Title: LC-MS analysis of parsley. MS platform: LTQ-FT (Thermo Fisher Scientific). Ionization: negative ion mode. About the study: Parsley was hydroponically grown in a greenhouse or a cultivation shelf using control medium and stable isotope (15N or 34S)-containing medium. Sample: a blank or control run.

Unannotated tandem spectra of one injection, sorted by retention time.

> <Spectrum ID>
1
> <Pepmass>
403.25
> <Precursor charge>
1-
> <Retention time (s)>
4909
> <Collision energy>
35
M/Z;Abundance
394.22;34
388.61;31
387.48;222
385.19;454
383.87;35
367.34;92
365.25;54
359.27;27
357.21;1000
339.26;834
323.27;92
310.95;67
307.08;26
241.12;70
//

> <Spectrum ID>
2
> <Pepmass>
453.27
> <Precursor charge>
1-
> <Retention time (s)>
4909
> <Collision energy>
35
M/Z;Abundance
435.14;61
407.35;1000
//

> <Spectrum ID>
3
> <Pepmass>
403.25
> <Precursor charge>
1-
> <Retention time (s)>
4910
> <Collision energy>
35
M/Z;Abundance
401.25;26
397.15;24
389.45;88
388.52;21
387.33;777
369.41;37
367.07;34
359.28;1000
341.20;395
331.23;32
325.52;25
242.14;26
155.19;23
//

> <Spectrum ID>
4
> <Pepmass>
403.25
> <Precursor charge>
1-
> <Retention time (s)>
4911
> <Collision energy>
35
M/Z;Abundance
399.30;25
397.12;50
387.48;65
386.22;39
385.20;370
367.22;92
358.93;56
357.24;1000
339.33;546
149.12;23
//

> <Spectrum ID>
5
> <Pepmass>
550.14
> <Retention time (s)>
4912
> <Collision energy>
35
M/Z;Abundance
534.60;53
532.97;71
532.08;83
514.29;686
512.30;46
504.28;105
478.47;39
454.25;1000
381.11;36
347.08;32
340.49;28
263.63;40
219.79;500
201.88;127
//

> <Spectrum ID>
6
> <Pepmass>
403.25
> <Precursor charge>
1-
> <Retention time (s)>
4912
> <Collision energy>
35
M/Z;Abundance
390.21;30
387.33;856
369.32;39
363.07;25
361.16;88
359.38;1000
358.78;276
342.82;26
341.44;712
336.96;48
253.06;35
169.27;31
//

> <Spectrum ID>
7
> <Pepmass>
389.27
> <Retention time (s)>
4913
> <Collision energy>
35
M/Z;Abundance
373.43;126
372.41;80
371.33;1000
353.37;41
345.03;55
343.21;129
320.90;23
205.05;35
191.03;43
185.26;23
//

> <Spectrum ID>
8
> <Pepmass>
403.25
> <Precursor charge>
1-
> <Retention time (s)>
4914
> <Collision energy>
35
M/Z;Abundance
387.45;238
385.26;263
367.84;84
365.06;32
359.69;43
358.88;29
357.26;1000
346.26;71
339.32;710
331.54;47
323.16;33
315.14;30
307.24;36
229.27;45
//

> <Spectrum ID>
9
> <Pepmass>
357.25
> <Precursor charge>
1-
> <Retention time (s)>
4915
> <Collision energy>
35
M/Z;Abundance
341.32;107
339.28;1000
323.25;181
313.25;26
299.43;31
287.31;29
285.34;35
271.31;38
257.30;49
243.22;45
229.19;32
187.17;20
//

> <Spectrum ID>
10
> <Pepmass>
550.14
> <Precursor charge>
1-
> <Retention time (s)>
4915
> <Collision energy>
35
M/Z;Abundance
532.95;84
532.03;32
522.50;42
514.21;331
512.92;34
511.72;95
501.78;45
480.61;29
454.30;1000
439.55;34
437.60;36
435.96;32
219.87;776
201.88;147
//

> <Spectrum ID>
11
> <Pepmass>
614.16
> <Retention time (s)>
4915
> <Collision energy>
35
M/Z;Abundance
596.21;641
583.52;265
578.53;315
570.29;689
569.56;1000
567.25;267
552.63;248
551.48;288
546.15;529
532.30;474
530.89;339
529.22;478
311.91;249
263.98;248
//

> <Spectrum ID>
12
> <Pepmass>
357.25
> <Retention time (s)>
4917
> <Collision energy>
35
M/Z;Abundance
341.36;178
339.29;1000
323.41;125
313.38;40
311.07;27
300.99;28
299.12;63
297.54;56
285.26;57
271.17;28
257.19;31
243.25;61
229.26;33
215.21;29
//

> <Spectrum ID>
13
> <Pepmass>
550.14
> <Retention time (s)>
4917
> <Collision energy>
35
M/Z;Abundance
547.92;27
532.40;73
514.38;209
506.49;90
505.59;63
504.07;41
477.22;27
455.45;33
454.35;1000
440.21;50
397.38;24
219.90;843
201.95;143
167.04;30
//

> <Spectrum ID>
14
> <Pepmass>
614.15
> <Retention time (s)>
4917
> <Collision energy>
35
M/Z;Abundance
613.80;116
596.12;317
595.26;674
586.31;103
576.71;758
570.24;861
568.99;106
567.62;1000
553.15;239
550.57;172
537.38;116
532.77;161
515.52;103
442.09;322
//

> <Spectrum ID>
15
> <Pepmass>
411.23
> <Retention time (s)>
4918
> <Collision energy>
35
M/Z;Abundance
395.14;190
393.67;194
392.81;584
387.42;133
381.57;87
375.05;90
367.18;561
365.10;111
363.14;196
357.44;1000
349.30;150
339.31;596
323.49;86
321.33;97
//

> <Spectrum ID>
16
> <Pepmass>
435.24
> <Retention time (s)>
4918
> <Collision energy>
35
M/Z;Abundance
417.20;1000
416.37;435
415.51;245
407.61;497
400.17;272
399.50;333
392.10;235
391.40;205
389.31;286
357.36;126
353.24;172
345.75;172
264.94;132
226.95;118
//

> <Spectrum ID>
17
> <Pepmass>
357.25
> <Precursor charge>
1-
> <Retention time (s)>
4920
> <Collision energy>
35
M/Z;Abundance
341.29;117
339.92;29
339.23;1000
323.25;130
321.38;24
315.33;43
311.39;33
297.29;28
285.31;69
271.16;51
243.21;73
229.22;33
215.03;25
201.22;26
//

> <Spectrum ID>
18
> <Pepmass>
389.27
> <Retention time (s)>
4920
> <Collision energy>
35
M/Z;Abundance
374.47;39
373.37;151
372.39;207
371.32;1000
353.18;28
343.23;99
293.04;23
230.97;22
213.21;53
191.00;31
185.26;22
159.02;24
//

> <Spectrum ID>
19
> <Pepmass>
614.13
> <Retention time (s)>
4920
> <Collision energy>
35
M/Z;Abundance
614.30;504
596.40;358
595.59;618
578.19;481
567.76;1000
553.44;277
551.46;208
546.65;153
542.49;109
518.17;159
492.27;143
481.76;98
402.38;118
229.93;190
//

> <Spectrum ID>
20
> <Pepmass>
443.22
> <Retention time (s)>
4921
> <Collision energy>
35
M/Z;Abundance
425.79;128
425.04;269
415.40;125
407.48;151
404.75;108
399.18;330
397.16;269
389.41;188
387.33;1000
353.53;118
293.21;130
269.36;90
259.15;91
241.18;101
//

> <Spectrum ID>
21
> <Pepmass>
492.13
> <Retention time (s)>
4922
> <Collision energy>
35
M/Z;Abundance
473.35;57
456.30;1000
455.22;290
454.29;389
445.61;65
424.82;22
//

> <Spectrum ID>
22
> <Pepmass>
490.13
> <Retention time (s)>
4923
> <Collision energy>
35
M/Z;Abundance
471.54;31
454.28;1000
452.30;37
444.26;31
343.33;21
//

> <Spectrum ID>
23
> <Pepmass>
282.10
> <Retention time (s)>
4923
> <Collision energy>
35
M/Z;Abundance
266.15;23
264.17;735
238.17;1000
235.97;26
210.16;47
//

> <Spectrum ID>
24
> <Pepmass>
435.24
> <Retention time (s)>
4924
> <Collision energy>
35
M/Z;Abundance
420.17;114
418.81;316
417.55;963
416.59;791
415.06;154
399.40;186
394.67;137
391.05;256
389.08;1000
377.27;80
371.83;347
351.12;128
328.39;76
209.13;102
//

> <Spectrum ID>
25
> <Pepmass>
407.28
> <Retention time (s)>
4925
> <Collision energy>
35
M/Z;Abundance
389.37;1000
361.21;40
343.41;210
311.04;69
//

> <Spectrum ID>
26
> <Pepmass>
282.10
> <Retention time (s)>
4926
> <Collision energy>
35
M/Z;Abundance
266.27;20
264.09;568
238.09;1000
210.11;37
//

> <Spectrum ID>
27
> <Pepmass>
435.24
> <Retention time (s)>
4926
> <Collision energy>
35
M/Z;Abundance
417.34;1000
407.62;152
399.34;290
389.46;128
388.46;110
371.51;94
367.47;126
361.15;189
355.57;125
295.01;87
291.20;111
287.30;137
279.13;219
259.28;211
//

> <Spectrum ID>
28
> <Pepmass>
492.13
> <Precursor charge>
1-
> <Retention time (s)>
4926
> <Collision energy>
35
M/Z;Abundance
473.51;48
456.37;1000
455.44;247
454.26;363
447.99;33
446.41;24
445.38;145
430.40;24
//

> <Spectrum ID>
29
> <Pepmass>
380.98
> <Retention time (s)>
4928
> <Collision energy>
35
M/Z;Abundance
363.27;894
362.49;1000
361.13;483
353.09;358
337.34;510
336.30;402
335.07;258
321.24;157
284.43;142
265.39;159
231.09;419
227.04;135
169.02;416
119.09;329
//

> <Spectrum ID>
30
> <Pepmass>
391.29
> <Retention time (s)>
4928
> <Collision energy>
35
M/Z;Abundance
384.62;24
373.30;203
372.17;26
355.28;33
345.17;1000
337.46;43
327.45;119
299.30;32
263.01;24
243.16;22
150.79;20
//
